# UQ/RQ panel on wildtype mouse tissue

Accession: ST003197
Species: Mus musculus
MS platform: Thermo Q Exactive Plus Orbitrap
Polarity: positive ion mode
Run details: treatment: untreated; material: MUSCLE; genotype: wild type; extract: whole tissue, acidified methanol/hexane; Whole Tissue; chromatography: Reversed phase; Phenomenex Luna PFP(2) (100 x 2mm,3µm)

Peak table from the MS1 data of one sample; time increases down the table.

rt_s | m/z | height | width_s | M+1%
602 | 855.746 | 3.0e4 | 1 | 63
602 | 655.383 | 2.2e4 | 0 | -
602 | 611.354 | 2.0e4 | 0 | -
602 | 680.484 | 4.8e4 | 1 | -
602 | 620.439 | 4.5e4 | 4 | -
602 | 817.466 | 3.9e4 | 1 | 43
602 | 708.491 | 3.7e4 | 2 | 48
602 | 861.499 | 2.5e4 | 1 | -
602 | 752.519 | 2.3e4 | 5 | -
605 | 669.422 | 4.5e4 | 1 | -
605 | 857.757 | 4.4e4 | 1 | 57
605 | 713.447 | 3.2e4 | 1 | 35
605 | 855.743 | 3.0e4 | 1 | -
605 | 881.762 | 2.8e4 | 1 | -
605 | 883.774 | 2.8e4 | 1 | -
605 | 817.466 | 2.5e4 | 1 | -
605 | 757.468 | 2.5e4 | 1 | -
607 | 728.561 | 1.9e4 | 37 | -
608 | 813.555 | 2.0e4 | 3 | -
608 | 788.640 | 3.8e4 | 2 | -
610 | 834.613 | 2.2e4 | 49 | -
610 | 872.723 | 2.0e4 | 20 | -
611 | 789.644 | 1.9e4 | 1 | -
612 | 788.639 | 4.1e4 | 6 | -
612 | 813.545 | 2.0e4 | 5 | -
613 | 813.675 | 2.0e4 | 1 | -
622 | 813.552 | 2.0e4 | 2 | -
625 | 729.417 | 2.1e4 | 4 | 50
625 | 601.524 | 2.3e4 | 6 | -
625 | 789.639 | 2.0e4 | 2 | -
625 | 813.555 | 2.0e4 | 11 | -
626 | 813.680 | 1.9e4 | 7 | -
626 | 788.615 | 3.8e4 | 9 | 45
633 | 788.638 | 3.5e4 | 3 | -
634 | 680.482 | 4.6e4 | 1 | 23
634 | 773.446 | 4.4e4 | 1 | -
634 | 625.394 | 4.0e4 | 1 | -
634 | 669.420 | 3.3e4 | 1 | -
634 | 713.443 | 2.5e4 | 1 | -
634 | 701.411 | 2.3e4 | 1 | -
634 | 601.519 | 2.1e4 | 2 | -
635 | 788.637 | 3.9e4 | 4 | 44
642 | 708.499 | 2.0e4 | 12 | -
648 | 813.542 | 2.0e4 | 4 | -
648 | 773.444 | 4.1e4 | 1 | -
648 | 625.393 | 3.2e4 | 2 | -
648 | 855.744 | 3.2e4 | 0 | -
648 | 601.524 | 3.1e4 | 7 | 47
648 | 686.394 | 2.9e4 | 1 | 47
648 | 817.467 | 2.6e4 | 1 | -
648 | 669.420 | 2.6e4 | 1 | 41
648 | 701.408 | 2.2e4 | 1 | -
648 | 713.445 | 2.2e4 | 1 | -
648 | 604.537 | 2.1e4 | 7 | -
648 | 680.483 | 4.7e4 | 1 | -
649 | 788.636 | 3.7e4 | 34 | 48
649 | 685.390 | 3.2e4 | 4 | -
658 | 729.421 | 4.0e4 | 1 | 38
658 | 680.485 | 3.6e4 | 1 | 59
658 | 773.444 | 2.9e4 | 1 | 49
658 | 625.393 | 2.7e4 | 1 | 30
658 | 669.420 | 2.5e4 | 1 | -
667 | 861.498 | 3.7e4 | 0 | -
667 | 801.501 | 3.0e4 | 1 | -
667 | 611.357 | 2.7e4 | 0 | -
667 | 752.520 | 2.3e4 | 1 | -
667 | 605.413 | 1.9e4 | 1 | -
667 | 789.636 | 2.3e4 | 2 | -
670 | 789.639 | 1.9e4 | 2 | -
675 | 788.636 | 3.2e4 | 5 | -
683 | 641.367 | 3.6e4 | 5 | 36
683 | 789.638 | 2.0e4 | 2 | -
683 | 680.483 | 4.0e4 | 1 | 35
684 | 729.420 | 2.6e4 | 5 | 44
685 | 788.636 | 3.4e4 | 6 | 49
686 | 788.612 | 3.0e4 | 1 | -
